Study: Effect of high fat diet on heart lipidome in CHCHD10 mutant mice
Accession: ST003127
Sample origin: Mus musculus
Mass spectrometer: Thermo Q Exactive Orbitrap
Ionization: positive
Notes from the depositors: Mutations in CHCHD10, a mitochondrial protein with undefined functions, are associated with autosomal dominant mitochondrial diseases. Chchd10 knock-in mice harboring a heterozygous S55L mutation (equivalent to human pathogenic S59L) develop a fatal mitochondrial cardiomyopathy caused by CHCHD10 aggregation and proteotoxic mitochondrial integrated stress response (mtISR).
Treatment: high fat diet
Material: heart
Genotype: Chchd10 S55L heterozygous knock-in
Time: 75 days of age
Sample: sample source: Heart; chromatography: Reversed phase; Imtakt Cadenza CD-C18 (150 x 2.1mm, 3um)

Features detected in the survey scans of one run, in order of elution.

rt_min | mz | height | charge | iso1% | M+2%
21.13 | 1136.8022 | 5.1e5 | 1 | 63 | -
21.13 | 769.5947 | 4.6e5 | 1 | 48 | -
21.13 | 282.2791 | 3.7e5 | - | - | -
21.13 | 310.3099 | 3.2e5 | - | - | -
21.13 | 618.5451 | 2.8e5 | 1 | 46 | -
21.13 | 960.7329 | 2.7e5 | 1 | 59 | -
21.13 | 922.6542 | 2.7e5 | 1 | 51 | -
21.15 | 628.5634 | 1.8e6 | 1 | 40 | 11
21.15 | 588.5717 | 1.6e6 | 1 | 46 | 12
21.15 | 764.6388 | 1.1e6 | 1 | 56 | -
21.15 | 792.6688 | 6.3e5 | 1 | 61 | 19
21.15 | 848.6370 | 5.4e5 | 1 | 51 | -
21.15 | 623.5005 | 3.2e5 | 1 | 33 | -
21.15 | 369.3515 | 2.9e5 | - | - | -
21.15 | 728.6395 | 2.5e5 | 1 | 51 | -
21.17 | 832.6628 | 3.9e6 | 1 | 53 | 16
21.17 | 810.6825 | 1.9e6 | 1 | 46 | -
21.17 | 790.6554 | 6.8e5 | 1 | 58 | -
21.17 | 804.6464 | 5.3e5 | 1 | 43 | -
21.17 | 387.2891 | 4.3e5 | - | - | -
21.17 | 874.7347 | 2.5e5 | - | - | -
21.17 | 852.5854 | 1.9e5 | - | - | -
21.19 | 827.6994 | 2.7e6 | 1 | 56 | 16
21.19 | 849.6815 | 5.4e5 | 1 | 53 | -
21.19 | 795.6088 | 4.1e5 | 1 | 62 | -
21.19 | 800.6516 | 2.4e5 | - | - | -
21.21 | 830.6617 | 8.2e5 | 1 | 50 | -
21.21 | 698.5919 | 7.3e5 | 1 | 47 | -
21.21 | 760.6157 | 2.1e5 | - | - | -
21.23 | 811.6638 | 9.7e5 | 1 | 51 | -
21.23 | 855.6932 | 5.3e5 | 1 | 48 | -
21.23 | 568.5664 | 5.0e5 | 1 | 55 | -
21.23 | 880.6740 | 2.4e5 | 1 | 66 | -
21.23 | 393.2976 | 2.4e5 | - | - | -
21.23 | 703.5471 | 2.3e5 | - | - | -
21.25 | 833.7094 | 2.6e6 | 1 | 52 | 16
21.25 | 822.6218 | 8.8e5 | - | - | -
21.25 | 858.6368 | 5.6e5 | 1 | 62 | -
21.25 | 604.6027 | 2.6e5 | - | - | -
21.27 | 784.6656 | 4.8e6 | 1 | 51 | 13
21.27 | 766.6545 | 1.6e6 | 1 | 44 | 13
21.27 | 908.6429 | 1.4e6 | 1 | 52 | 16
21.27 | 839.6387 | 1.1e6 | 1 | 55 | 18
21.27 | 774.6368 | 6.3e5 | 1 | 46 | -
21.27 | 891.6562 | 5.1e5 | 1 | 46 | -
21.27 | 719.5587 | 3.6e5 | 1 | 54 | -
21.27 | 881.6230 | 3.3e5 | 1 | 58 | -
21.27 | 993.6208 | 2.7e5 | - | - | -
21.29 | 657.5067 | 9.7e5 | 1 | 50 | -
21.29 | 673.4789 | 4.1e5 | 1 | 50 | -
21.29 | 824.1673 | 2.7e5 | - | - | -
21.31 | 878.6988 | 2.0e6 | 1 | 53 | 17
21.31 | 704.6173 | 8.9e5 | 1 | 64 | 15
21.31 | 714.6041 | 8.3e5 | 1 | 72 | 20
21.31 | 724.6085 | 3.5e5 | 1 | 48 | -
21.31 | 735.5137 | 3.4e5 | - | - | -
21.31 | 269.2261 | 3.0e5 | - | - | -
21.31 | 860.6376 | 2.6e5 | - | - | -
21.31 | 718.6338 | 2.4e5 | - | - | -
21.33 | 551.5030 | 4.5e6 | 1 | 35 | 9
21.33 | 693.5419 | 2.9e6 | 1 | 42 | 12
21.33 | 627.5345 | 2.8e6 | 1 | 38 | -
21.33 | 607.4698 | 1.3e6 | 1 | 38 | -
21.33 | 1186.0173 | 1.1e6 | 1 | 67 | 32
21.33 | 670.5357 | 1.0e6 | - | - | -
21.33 | 752.5051 | 7.5e5 | 1 | 46 | -
21.33 | 287.2366 | 6.2e5 | 1 | 26 | -
21.33 | 754.6546 | 5.1e5 | 1 | 55 | -
21.33 | 654.6029 | 3.9e5 | - | - | -
21.33 | 780.6682 | 3.7e5 | - | - | -
21.33 | 829.6880 | 3.0e5 | - | - | -
21.33 | 699.4958 | 2.7e5 | 1 | 38 | -
21.33 | 1160.0017 | 2.5e5 | - | - | -
21.33 | 854.6013 | 2.5e5 | - | - | -
21.33 | 725.4848 | 2.4e5 | 1 | 47 | -
21.35 | 808.6201 | 3.6e6 | 1 | 51 | -
21.35 | 595.5293 | 2.9e6 | 1 | 43 | 12
21.35 | 646.5760 | 1.7e6 | 1 | 44 | 12
21.35 | 361.2733 | 1.6e6 | 1 | 24 | -
21.35 | 832.6191 | 8.7e5 | 1 | 56 | -
21.35 | 666.5817 | 6.0e5 | 1 | 61 | -
21.35 | 831.6955 | 4.6e5 | 1 | 62 | -
21.35 | 746.3251 | 4.4e5 | - | - | -
21.35 | 569.5140 | 4.0e5 | 1 | 45 | -
21.35 | 632.5287 | 2.9e5 | - | - | -
21.35 | 904.7138 | 2.4e5 | - | - | -
21.35 | 625.5162 | 2.2e5 | - | - | -
21.35 | 620.5601 | 2.0e5 | - | - | -
21.37 | 629.5502 | 3.0e6 | 1 | 46 | 10
21.37 | 912.7057 | 1.1e6 | 1 | 66 | 27
21.37 | 651.5320 | 9.8e5 | - | - | -
21.37 | 830.6024 | 9.6e5 | 1 | 48 | -
21.37 | 671.5598 | 6.3e5 | 1 | 53 | -
21.37 | 655.5643 | 5.2e5 | 1 | 57 | -
21.37 | 917.6625 | 3.6e5 | - | - | -
21.37 | 672.5909 | 3.2e5 | 1 | 56 | -
21.37 | 895.6815 | 2.8e5 | - | - | -
21.37 | 677.5471 | 2.5e5 | - | - | -
21.39 | 621.5447 | 3.2e6 | 1 | 39 | 11
21.39 | 725.3958 | 1.3e6 | 1 | 33 | -
21.39 | 856.6769 | 6.1e5 | 1 | 50 | -
21.39 | 918.6981 | 3.3e5 | 1 | 77 | -
21.39 | 798.6344 | 3.3e5 | - | - | -
21.39 | 676.4724 | 2.0e5 | - | - | -
21.39 | 655.6063 | 1.9e5 | - | - | -
21.41 | 852.6833 | 1.1e6 | 1 | 68 | -
21.41 | 702.4886 | 8.3e5 | 1 | 49 | -
21.41 | 711.5142 | 5.3e5 | 1 | 46 | -
21.41 | 738.6233 | 3.8e5 | - | - | -
21.41 | 610.5768 | 2.5e5 | - | - | -
21.41 | 675.4690 | 2.4e5 | - | - | -
21.41 | 713.6112 | 2.4e5 | - | - | -
21.41 | 705.4965 | 1.9e5 | - | - | -
21.43 | 704.5817 | 3.5e6 | 1 | 46 | 13
21.45 | 709.5394 | 5.3e5 | 1 | 46 | -
21.45 | 725.5114 | 2.1e5 | - | - | -
21.47 | 365.3047 | 6.3e5 | 1 | 20 | -
21.47 | 854.6979 | 5.9e5 | - | - | -
21.47 | 712.6085 | 3.9e5 | - | - | -
21.47 | 1071.3288 | 2.5e5 | 1 | 93 | -
21.47 | 1070.3286 | 2.4e5 | - | - | -
21.49 | 746.6073 | 1.8e6 | 1 | 56 | 19
21.51 | 810.6365 | 1.3e6 | 1 | 57 | 14
21.51 | 834.6361 | 7.2e5 | 1 | 37 | -
21.51 | 996.7309 | 4.4e5 | 1 | 61 | -
21.51 | 367.3203 | 3.8e5 | - | - | -
21.51 | 754.5203 | 2.5e5 | - | - | -
21.53 | 681.6855 | 7.2e5 | 1 | 48 | -
21.53 | 974.7505 | 5.3e5 | 1 | 71 | 24
21.53 | 552.5715 | 5.2e5 | 1 | 41 | -
21.53 | 578.6593 | 5.1e5 | 1 | 43 | -
21.53 | 652.6348 | 3.6e5 | 1 | 50 | -
21.53 | 558.5607 | 3.5e5 | - | - | -
21.53 | 701.4849 | 3.0e5 | - | - | -
21.53 | 667.6681 | 2.9e5 | - | - | -
21.53 | 856.6178 | 2.8e5 | 1 | 60 | -
21.53 | 701.5419 | 2.4e5 | - | - | -
21.53 | 702.5391 | 2.4e5 | - | - | -
21.55 | 337.2733 | 3.6e6 | 1 | 21 | -
21.55 | 645.5322 | 2.9e6 | - | - | -
21.55 | 632.5379 | 1.2e6 | 1 | 49 | -
21.55 | 728.5046 | 1.0e6 | 1 | 48 | -
21.55 | 695.7016 | 9.5e5 | 1 | 53 | -
21.55 | 680.6181 | 7.8e5 | 1 | 48 | -
21.55 | 747.7329 | 7.1e5 | 1 | 62 | -
21.55 | 638.6158 | 5.9e5 | 1 | 59 | 23
21.55 | 733.7174 | 4.7e5 | 1 | 56 | -
21.55 | 704.6653 | 2.7e5 | 1 | 56 | -
21.55 | 694.6337 | 2.6e5 | - | - | -
21.55 | 622.5771 | 2.4e5 | 1 | 44 | -
21.55 | 746.6402 | 2.3e5 | - | - | -
21.55 | 1188.1583 | 2.2e5 | 1 | 73 | -
21.55 | 559.5641 | 2.2e5 | - | - | -
21.55 | 920.7089 | 2.0e5 | 1 | 52 | -
21.55 | 722.6653 | 1.9e5 | - | - | -
21.55 | 263.2367 | 1.9e5 | - | - | -
21.55 | 719.7027 | 1.8e5 | - | - | -
21.57 | 684.5696 | 9.7e5 | 1 | 56 | -
21.57 | 601.5175 | 4.3e5 | 1 | 55 | -
21.57 | 690.6490 | 3.7e5 | 1 | 51 | -
21.57 | 606.5523 | 2.4e5 | - | - | -
21.59 | 758.6046 | 2.6e6 | 1 | 46 | -
21.59 | 726.6240 | 8.7e5 | 1 | 58 | -
21.59 | 728.5810 | 5.7e5 | 1 | 62 | -
21.59 | 579.5826 | 5.0e5 | - | - | -
21.59 | 579.5347 | 5.0e5 | 1 | 39 | -
21.59 | 561.5242 | 3.4e5 | - | - | -
21.59 | 742.6181 | 3.3e5 | 1 | 38 | -
21.59 | 757.5940 | 2.9e5 | - | - | -
21.59 | 626.6078 | 1.9e5 | - | - | -
21.59 | 727.5565 | 1.8e5 | - | - | -
21.61 | 818.6624 | 3.0e6 | 1 | 51 | 59
21.61 | 841.7150 | 2.5e6 | 1 | 61 | -
21.61 | 732.5890 | 1.8e6 | 1 | 56 | -
21.61 | 752.6393 | 1.2e6 | 1 | 46 | -
21.61 | 721.7172 | 9.3e5 | 1 | 47 | -
21.61 | 707.7020 | 7.3e5 | 1 | 58 | -
21.61 | 754.5703 | 5.3e5 | 1 | 50 | -
21.61 | 828.6842 | 4.9e5 | - | - | -
21.61 | 714.6042 | 3.7e5 | 1 | 53 | -
21.61 | 584.5768 | 2.2e5 | - | - | -
21.61 | 861.6758 | 2.1e5 | - | - | -
21.63 | 844.6778 | 3.6e6 | 1 | 50 | 18
21.63 | 658.5530 | 1.4e6 | 1 | 45 | 13
21.63 | 778.6556 | 9.1e5 | - | - | -
21.63 | 863.6971 | 3.8e5 | 1 | 79 | -
21.63 | 693.6863 | 2.9e5 | - | - | -
21.65 | 688.5869 | 2.1e6 | 1 | 51 | -
21.65 | 894.6936 | 1.8e6 | 1 | 59 | -
21.65 | 803.6997 | 1.7e6 | 1 | 53 | 12
21.65 | 693.5424 | 1.0e6 | 1 | 36 | -
21.65 | 874.6529 | 1.0e6 | 1 | 55 | 27
21.65 | 664.6322 | 7.4e5 | 1 | 45 | -
21.65 | 830.7081 | 7.0e5 | 1 | 51 | -
21.65 | 678.6506 | 4.6e5 | 1 | 35 | -
21.65 | 896.6387 | 4.5e5 | 1 | 70 | -
21.65 | 840.6441 | 3.4e5 | 1 | 56 | -
21.65 | 905.7623 | 3.1e5 | - | - | -
21.65 | 1007.6377 | 3.1e5 | - | - | -
21.65 | 825.6791 | 2.2e5 | - | - | -
21.65 | 910.7176 | 1.8e5 | - | - | -
21.67 | 798.6815 | 1.7e6 | 1 | 50 | 16
21.67 | 780.6677 | 5.1e5 | 1 | 66 | -
21.67 | 843.7206 | 4.4e5 | - | - | -
21.67 | 774.6349 | 4.0e5 | 1 | 47 | -
21.67 | 866.6606 | 3.9e5 | 1 | 79 | 58
21.67 | 826.6820 | 3.1e5 | - | - | -
21.67 | 709.5144 | 2.9e5 | - | - | -
21.67 | 935.6577 | 2.2e5 | - | - | -
21.67 | 1031.7284 | 1.9e5 | - | - | -
21.69 | 853.6541 | 4.1e6 | 1 | 61 | 21
21.69 | 838.1823 | 1.5e6 | 1 | 19 | -
21.69 | 905.6691 | 9.1e5 | 1 | 58 | -
21.69 | 1024.7645 | 7.5e5 | 1 | 50 | 69
21.69 | 784.6198 | 5.8e5 | - | - | -
21.69 | 779.6580 | 4.7e5 | - | - | -
21.69 | 783.6083 | 4.3e5 | - | - | -
21.69 | 1024.6154 | 2.8e5 | 1 | 68 | -
21.69 | 575.5033 | 2.6e5 | - | - | -
21.69 | 899.6517 | 2.2e5 | 1 | 79 | -
21.69 | 551.6316 | 2.1e5 | - | - | -
21.69 | 768.6282 | 2.1e5 | 1 | 68 | -
21.69 | 916.6377 | 1.8e5 | - | - | -
21.71 | 922.6588 | 3.2e6 | 1 | 45 | 16
21.71 | 895.6389 | 4.6e5 | - | - | -
21.71 | 938.6333 | 4.1e5 | 1 | 40 | -
21.71 | 931.7766 | 3.7e5 | - | - | -
21.71 | 914.6167 | 3.1e5 | 1 | 74 | -
21.71 | 842.1548 | 2.8e5 | 2 | 155 | -
21.71 | 734.5998 | 2.5e5 | - | - | -
21.71 | 980.6185 | 2.5e5 | - | - | -
21.73 | 647.5595 | 1.2e6 | 1 | 47 | -
21.73 | 760.6200 | 1.1e6 | 1 | 40 | -
21.73 | 467.3729 | 4.4e5 | 1 | 27 | -
21.73 | 880.1713 | 3.7e5 | 2 | 136 | -
21.73 | 363.2888 | 2.9e5 | - | - | -
21.73 | 835.1767 | 2.6e5 | - | - | -
21.73 | 928.6685 | 1.8e5 | - | - | -
21.75 | 870.6937 | 3.0e6 | 1 | 53 | 17
21.75 | 685.5164 | 1.5e6 | 1 | 43 | -
21.75 | 666.5658 | 6.0e5 | 1 | 43 | -
21.75 | 785.6246 | 2.7e5 | - | - | -
21.76 | 740.6398 | 2.4e6 | 1 | 50 | 13
21.76 | 670.5764 | 1.6e6 | 1 | 50 | -
21.76 | 385.2733 | 8.6e5 | 1 | 26 | -
21.76 | 745.5950 | 6.4e5 | - | - | -
21.76 | 692.5816 | 4.2e5 | 1 | 54 | -
21.76 | 892.6747 | 3.1e5 | 1 | 58 | -
21.76 | 676.5860 | 2.4e5 | 1 | 51 | -
21.76 | 807.6824 | 1.9e5 | - | - | -
21.78 | 766.6552 | 4.5e6 | 1 | 54 | 14
21.78 | 626.5717 | 1.2e6 | 1 | 44 | -
21.78 | 652.5874 | 8.5e5 | 1 | 50 | 14
21.78 | 675.5321 | 7.0e5 | 1 | 53 | -
21.78 | 632.5295 | 6.2e5 | - | - | -
21.78 | 828.6913 | 4.7e5 | - | - | -
21.78 | 651.5322 | 4.1e5 | - | - | -
21.78 | 691.5059 | 3.2e5 | - | - | -
21.78 | 591.5338 | 3.1e5 | 1 | 45 | -
21.78 | 831.6667 | 3.0e5 | - | - | -
21.78 | 600.5559 | 2.7e5 | - | - | -
21.78 | 647.5019 | 2.7e5 | - | - | -
21.78 | 718.5974 | 2.7e5 | 1 | 62 | -
21.78 | 836.7321 | 2.0e5 | - | - | -
21.78 | 876.7268 | 1.8e5 | 1 | 68 | -
21.81 | 666.6392 | 1.6e6 | 1 | 49 | 12
21.81 | 771.6108 | 1.2e6 | 1 | 53 | 16
21.81 | 631.5274 | 8.9e5 | - | - | -
21.81 | 850.6738 | 6.6e5 | 1 | 61 | -
21.81 | 493.3887 | 5.1e5 | 1 | 34 | -
21.81 | 657.5429 | 4.9e5 | - | - | -
21.81 | 646.5768 | 4.6e5 | - | - | -
21.81 | 605.5127 | 2.9e5 | - | - | -
21.81 | 813.5999 | 2.3e5 | - | - | -
21.81 | 857.6834 | 2.1e5 | - | - | -
21.83 | 792.6710 | 3.1e6 | 1 | 56 | -
21.83 | 580.6391 | 1.6e6 | 1 | 44 | 10
21.83 | 797.6264 | 8.4e5 | 1 | 51 | 17
21.83 | 688.6213 | 7.4e5 | 1 | 52 | -
21.83 | 389.3048 | 3.5e5 | - | - | -
21.83 | 906.7304 | 2.1e5 | - | - | -
21.85 | 784.6655 | 5.5e5 | 1 | 63 | 21
21.85 | 810.6817 | 4.9e5 | 1 | 58 | -
21.85 | 685.4354 | 2.0e5 | 1 | 54 | -
21.87 | 596.5978 | 6.4e5 | 1 | 48 | -
21.87 | 802.6324 | 6.1e5 | 1 | 49 | -
21.87 | 721.5738 | 4.4e5 | 1 | 49 | -
21.87 | 618.5792 | 2.3e5 | - | - | -
21.89 | 640.6236 | 1.3e6 | 1 | 46 | -
21.89 | 716.6188 | 8.6e5 | 1 | 61 | 20
21.89 | 852.6472 | 5.8e5 | - | - | -
21.89 | 662.6053 | 5.0e5 | - | - | -
21.89 | 730.5981 | 3.6e5 | 1 | 62 | -
21.89 | 773.6534 | 2.4e5 | 1 | 62 | -
21.89 | 714.6046 | 2.2e5 | - | - | -
21.89 | 678.6026 | 2.1e5 | - | - | -
21.89 | 824.6143 | 2.0e5 | 1 | 49 | -
21.91 | 695.5581 | 3.9e6 | 1 | 46 | 11
21.91 | 711.5315 | 8.4e5 | 1 | 49 | 15
21.91 | 660.6304 | 3.2e5 | 1 | 41 | -
21.93 | 608.5976 | 4.2e6 | 1 | 44 | 10
21.93 | 590.5871 | 3.7e6 | 1 | 43 | 10
21.93 | 630.5796 | 2.6e6 | 1 | 34 | -
21.93 | 677.5477 | 1.6e6 | 1 | 49 | -
21.93 | 672.5926 | 1.6e6 | 1 | 41 | -
21.93 | 637.5562 | 3.2e5 | - | - | -
21.93 | 693.5194 | 2.9e5 | 1 | 46 | -
21.93 | 832.6716 | 2.7e5 | 1 | 50 | -
21.93 | 756.6705 | 2.4e5 | - | - | -
21.93 | 797.4545 | 2.1e5 | - | - | -
21.93 | 709.7171 | 2.1e5 | 1 | 49 | -
21.95 | 653.5482 | 8.9e5 | - | - | -
21.95 | 648.5923 | 6.4e5 | 1 | 42 | -
21.95 | 673.5699 | 5.8e5 | 1 | 44 | -
21.95 | 858.6909 | 2.8e5 | 1 | 76 | 34
21.95 | 663.6086 | 1.9e5 | - | - | -
21.97 | 902.7438 | 5.9e5 | 1 | 61 | -
21.97 | 907.6997 | 2.6e5 | 1 | 75 | -
21.97 | 840.6996 | 2.5e5 | - | - | -
21.97 | 393.2975 | 2.0e5 | - | - | -
21.99 | 834.6785 | 4.9e6 | 1 | 52 | 16
21.99 | 656.5951 | 4.9e6 | 1 | 43 | 9
21.99 | 812.6968 | 3.6e6 | 1 | 56 | 14
21.99 | 628.5513 | 2.0e6 | - | - | -
21.99 | 818.7183 | 1.3e6 | 1 | 25 | -
21.99 | 794.6858 | 1.1e6 | 1 | 46 | -
21.99 | 735.7334 | 4.2e5 | 1 | 40 | -
21.99 | 633.5066 | 4.2e5 | 1 | 38 | -
21.99 | 675.4958 | 4.1e5 | 1 | 52 | -
21.99 | 850.6531 | 4.0e5 | 1 | 60 | -
21.99 | 696.6111 | 2.9e5 | 1 | 45 | -
21.99 | 355.2840 | 1.9e5 | - | - | -
22.01 | 829.7151 | 3.5e6 | 1 | 36 | -
22.01 | 680.7021 | 3.1e6 | 1 | 42 | 11
22.01 | 659.5225 | 1.5e6 | 1 | 39 | 8
22.01 | 666.6860 | 8.5e5 | 1 | 48 | -
22.01 | 856.7144 | 4.2e5 | 1 | 63 | -
22.01 | 646.5763 | 3.5e5 | 1 | 47 | -
22.01 | 651.6501 | 2.7e5 | - | - | -
22.01 | 381.2992 | 2.7e5 | - | - | -
22.01 | 387.2890 | 2.0e5 | - | - | -
22.03 | 851.6968 | 5.7e5 | - | - | -
22.03 | 652.6731 | 4.1e5 | 1 | 56 | -
22.03 | 637.6339 | 2.4e5 | - | - | -
22.03 | 361.2734 | 2.4e5 | - | - | -
22.05 | 685.5373 | 3.9e6 | 1 | 45 | -
22.05 | 701.5110 | 1.1e6 | 1 | 48 | 13
22.05 | 722.6299 | 5.8e5 | 1 | 41 | -
22.05 | 928.7600 | 4.3e5 | 1 | 61 | -
22.05 | 764.6747 | 4.1e5 | 1 | 50 | -
22.05 | 692.6550 | 3.8e5 | 1 | 47 | -
22.05 | 748.6463 | 3.6e5 | 1 | 63 | -
22.05 | 732.6477 | 2.7e5 | - | - | -
22.05 | 736.6441 | 2.4e5 | - | - | -
22.05 | 885.7131 | 2.2e5 | - | - | -
22.07 | 711.5528 | 3.3e6 | 1 | 44 | 11
22.07 | 830.6983 | 1.0e6 | 1 | 82 | -
22.07 | 727.5267 | 7.9e5 | 1 | 51 | -
22.07 | 575.5034 | 3.4e5 | 1 | 48 | -
22.07 | 790.6904 | 3.2e5 | 1 | 57 | -
22.07 | 750.6595 | 3.1e5 | 1 | 45 | -
22.07 | 776.6771 | 2.5e5 | 1 | 49 | -
22.09 | 804.6832 | 1.7e6 | 1 | 50 | -
22.09 | 1028.7888 | 9.3e5 | 1 | 69 | 34
22.09 | 1033.7436 | 6.0e5 | 1 | 71 | 26
22.09 | 601.5190 | 3.2e5 | 1 | 42 | -
22.09 | 407.3153 | 3.1e5 | - | - | -
22.09 | 550.5559 | 2.7e5 | - | - | -
22.09 | 933.2697 | 2.1e5 | 1 | 82 | 55
22.09 | 383.3155 | 1.9e5 | - | - | -
22.11 | 367.3203 | 1.3e6 | 1 | 24 | -
22.11 | 814.6870 | 8.6e5 | - | - | -
22.11 | 774.3561 | 8.5e5 | 1 | 44 | -
22.11 | 687.5324 | 6.5e5 | 1 | 60 | 17
22.11 | 762.5982 | 5.6e5 | - | - | -
22.11 | 744.5533 | 5.5e5 | - | - | -
22.11 | 776.5584 | 5.4e5 | - | - | -
22.11 | 649.5757 | 5.2e5 | 1 | 50 | -
22.11 | 752.5600 | 4.8e5 | - | - | -
22.11 | 838.6275 | 4.3e5 | - | - | -
22.11 | 814.6318 | 4.2e5 | - | - | -
22.11 | 704.5045 | 4.1e5 | 1 | 35 | -
22.11 | 759.6375 | 3.6e5 | - | - | -
22.11 | 744.5907 | 3.2e5 | - | - | -
22.11 | 794.5666 | 3.2e5 | - | - | -
22.11 | 1060.7631 | 2.1e5 | - | - | -
22.13 | 579.5345 | 4.9e6 | 1 | 41 | -
22.13 | 631.5658 | 2.4e6 | 1 | 53 | 11
22.13 | 753.4276 | 1.5e6 | 1 | 35 | 11
22.13 | 732.6134 | 1.2e6 | 1 | 51 | 17
22.13 | 730.5195 | 9.2e5 | 1 | 42 | -
22.13 | 635.5008 | 9.0e5 | 1 | 38 | -
22.13 | 911.7290 | 5.1e5 | 1 | 56 | -
22.13 | 758.3823 | 4.7e5 | 1 | 39 | -
22.13 | 578.5214 | 4.1e5 | - | - | -
22.13 | 703.5013 | 2.8e5 | - | - | -
22.13 | 713.5299 | 2.8e5 | - | - | -
22.13 | 597.5449 | 2.6e5 | - | - | -
22.13 | 468.3896 | 2.0e5 | - | - | -
22.15 | 661.5162 | 3.1e6 | 1 | 44 | 14
